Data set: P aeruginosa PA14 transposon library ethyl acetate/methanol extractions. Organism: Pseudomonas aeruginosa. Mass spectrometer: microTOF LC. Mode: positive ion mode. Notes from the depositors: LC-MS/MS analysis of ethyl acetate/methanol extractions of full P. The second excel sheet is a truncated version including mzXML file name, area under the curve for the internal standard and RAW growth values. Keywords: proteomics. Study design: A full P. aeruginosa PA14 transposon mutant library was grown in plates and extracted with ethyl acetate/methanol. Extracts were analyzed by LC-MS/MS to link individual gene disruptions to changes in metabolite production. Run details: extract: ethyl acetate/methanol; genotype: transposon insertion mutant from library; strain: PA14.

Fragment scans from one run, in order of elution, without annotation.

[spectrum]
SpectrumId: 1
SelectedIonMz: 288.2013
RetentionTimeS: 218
Peak m/z   Abundance
159.0703   642
160.0762   281
172.0801   389
175.0656   295
176.0722   406
184.0776   525
188.0716   270
198.0923   823
270.1865   999
286.1848   769

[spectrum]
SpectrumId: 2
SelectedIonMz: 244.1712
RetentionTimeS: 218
Peak m/z   Abundance
130.0683   57
146.0597   115
159.0687   330
160.0687   80
172.0809   140
174.0547   158
175.0650   185
184.0763   121
186.0873   142
244.1715   999

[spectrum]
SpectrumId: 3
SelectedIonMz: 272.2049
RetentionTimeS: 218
Peak m/z   Abundance
159.0691   380
172.0783   560
173.0764   95
175.0663   83
184.0777   402
185.0816   152
186.0847   184
198.0934   119
270.1885   566
272.2037   999

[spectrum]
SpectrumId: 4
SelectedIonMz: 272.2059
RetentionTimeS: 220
Peak m/z   Abundance
159.0705   307
160.0724   134
168.0807   62
172.0774   226
173.0839   74
175.0616   61
184.0779   364
185.0825   217
270.1862   298
272.2026   999

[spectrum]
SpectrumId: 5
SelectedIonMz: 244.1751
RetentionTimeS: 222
Peak m/z   Abundance
146.0638   47
158.0626   92
159.0705   573
160.0761   86
172.0768   207
184.0786   159
185.0890   57
186.0623   66
242.1526   97
244.1724   999

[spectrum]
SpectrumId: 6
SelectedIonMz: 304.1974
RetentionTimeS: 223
Peak m/z   Abundance
158.0607   142
175.0584   221
176.0706   408
186.0891   243
188.0743   240
202.0872   168
214.0849   191
261.0164   206
286.1835   999
287.1845   161

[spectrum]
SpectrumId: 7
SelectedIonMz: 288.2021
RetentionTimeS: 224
Peak m/z   Abundance
159.0721   682
162.0568   271
172.0787   371
175.0644   540
184.0770   408
185.0827   209
186.0867   227
198.0922   432
270.1822   323
286.1803   999

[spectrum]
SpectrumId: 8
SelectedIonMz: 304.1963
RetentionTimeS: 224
Peak m/z   Abundance
158.0632   176
162.0545   274
171.0674   200
174.0589   237
175.0638   173
176.0721   339
198.0923   305
284.1661   376
286.1787   999
302.1841   207

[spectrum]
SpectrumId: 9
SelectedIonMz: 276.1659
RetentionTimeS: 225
Peak m/z   Abundance
135.0754   102
147.0625   99
152.0215   102
159.0691   134
174.0662   128
175.0664   812
188.0787   214
273.2101   112
274.1843   999
276.1625   216

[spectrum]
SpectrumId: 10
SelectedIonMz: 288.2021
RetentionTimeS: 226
Peak m/z   Abundance
158.0608   226
159.0701   999
172.0759   213
175.0629   274
176.0732   239
184.0764   215
186.0596   218
198.0941   789
270.1893   445
286.1828   798

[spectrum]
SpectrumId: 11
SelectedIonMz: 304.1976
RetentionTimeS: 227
Peak m/z   Abundance
106.0688   99
159.0675   190
172.0739   113
175.0583   110
184.0732   108
186.0542   243
258.1437   102
284.1728   127
286.1774   999
287.1825   187

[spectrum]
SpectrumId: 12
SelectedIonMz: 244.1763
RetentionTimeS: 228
Peak m/z   Abundance
159.0699   999
160.0726   186
171.0672   62
172.0772   373
173.0817   121
175.0643   130
184.0757   289
185.0834   84
186.0897   147
242.1510   232

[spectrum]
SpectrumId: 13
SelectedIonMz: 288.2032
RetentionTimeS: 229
Peak m/z   Abundance
159.0714   590
160.0727   102
172.0795   164
175.0659   125
184.0791   112
198.0928   221
199.0992   110
270.1878   999
271.1915   192
286.1857   401

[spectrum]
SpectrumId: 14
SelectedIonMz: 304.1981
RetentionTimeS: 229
Peak m/z   Abundance
146.0627   153
159.0694   150
160.0623   232
176.0657   255
186.0629   144
188.0724   139
284.1699   133
286.1804   999
287.1784   456
302.1707   235

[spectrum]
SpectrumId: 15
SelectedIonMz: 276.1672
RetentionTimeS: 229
Peak m/z   Abundance
146.0641   175
159.0667   218
160.0704   112
175.0652   577
176.0738   249
177.0543   90
188.0752   173
192.0574   92
258.1502   101
274.1845   999

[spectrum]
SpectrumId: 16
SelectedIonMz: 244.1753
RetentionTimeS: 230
Peak m/z   Abundance
159.0703   405
160.0739   68
172.0779   185
173.0880   58
175.0627   68
184.0776   85
185.0892   65
186.0600   55
242.1572   111
244.1721   999

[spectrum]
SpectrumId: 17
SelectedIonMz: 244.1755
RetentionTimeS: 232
Peak m/z   Abundance
146.0609   46
159.0698   479
160.0739   50
168.0793   44
172.0783   226
175.0639   94
184.0766   153
186.0833   44
242.1533   116
244.1725   999

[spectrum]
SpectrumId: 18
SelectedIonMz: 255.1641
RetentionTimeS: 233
Peak m/z   Abundance
158.0631   130
159.0706   256
160.0810   95
172.0789   175
175.0667   194
183.0670   294
184.0772   705
186.0568   480
198.0931   999
212.1084   123

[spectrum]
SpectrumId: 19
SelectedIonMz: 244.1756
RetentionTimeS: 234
Peak m/z   Abundance
159.0697   606
160.0750   83
168.0827   48
172.0780   246
184.0772   613
185.0830   294
186.0877   81
198.0910   37
242.1559   399
244.1724   999

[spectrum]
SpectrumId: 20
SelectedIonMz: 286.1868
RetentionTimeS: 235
Peak m/z   Abundance
146.0623   172
159.0705   999
162.0587   205
172.0773   253
175.0642   547
184.0758   449
185.0894   255
186.0814   351
188.0705   358
198.0936   685

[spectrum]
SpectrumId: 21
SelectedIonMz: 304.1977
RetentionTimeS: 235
Peak m/z   Abundance
159.0703   337
174.0589   150
175.0651   142
176.0647   302
184.0765   257
188.0735   127
198.0933   132
214.0849   157
286.1832   999
287.1831   202

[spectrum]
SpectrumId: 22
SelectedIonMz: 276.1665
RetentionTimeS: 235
Peak m/z   Abundance
146.0593   111
147.0672   71
172.0737   75
175.0638   649
176.0649   107
188.0708   198
189.0858   78
202.0872   126
273.1968   64
274.1824   999

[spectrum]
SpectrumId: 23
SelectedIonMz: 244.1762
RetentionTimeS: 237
Peak m/z   Abundance
130.0662   11
158.0635   22
159.0710   440
160.0743   47
172.0787   159
173.0843   39
186.0633   25
244.1737   999

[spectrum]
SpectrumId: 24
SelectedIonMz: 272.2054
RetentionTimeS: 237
Peak m/z   Abundance
159.0711   214
160.0729   61
172.0792   179
173.0826   62
175.0664   58
184.0808   191
185.0844   94
186.0897   90
270.1897   383
272.2042   999

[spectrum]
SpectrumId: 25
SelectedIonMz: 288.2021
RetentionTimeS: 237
Peak m/z   Abundance
159.0696   362
162.0597   108
172.0753   104
175.0654   165
184.0779   152
185.0849   77
186.0847   89
198.0924   209
286.1836   524
288.1982   999

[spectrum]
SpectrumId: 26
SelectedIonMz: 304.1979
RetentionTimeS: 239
Peak m/z   Abundance
158.0623   93
159.0708   231
160.0751   68
162.0572   81
175.0651   42
184.0764   76
188.0734   55
198.0928   176
286.1831   999
287.1877   196

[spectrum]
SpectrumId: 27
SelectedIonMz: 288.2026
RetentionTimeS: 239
Peak m/z   Abundance
146.0623   131
158.0630   148
159.0691   824
160.0771   206
174.0581   131
175.0643   303
184.0748   272
186.0686   149
198.0940   293
286.1846   999

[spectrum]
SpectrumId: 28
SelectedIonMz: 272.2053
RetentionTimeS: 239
Peak m/z   Abundance
159.0694   242
160.0736   59
172.0793   249
175.0648   47
184.0780   312
185.0838   208
186.0897   75
188.0722   34
270.1885   489
272.2035   999

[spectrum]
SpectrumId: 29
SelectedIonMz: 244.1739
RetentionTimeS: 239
Peak m/z   Abundance
97.0089    112
120.0471   97
159.0729   567
172.0828   320
175.0630   232
184.0758   103
186.0579   250
187.0634   190
228.0430   97
244.1709   999

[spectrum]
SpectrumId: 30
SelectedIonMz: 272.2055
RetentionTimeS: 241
Peak m/z   Abundance
158.0638   46
159.0692   240
172.0764   240
173.0798   53
184.0778   398
185.0861   141
186.0902   55
199.0966   44
270.1873   423
272.2029   999
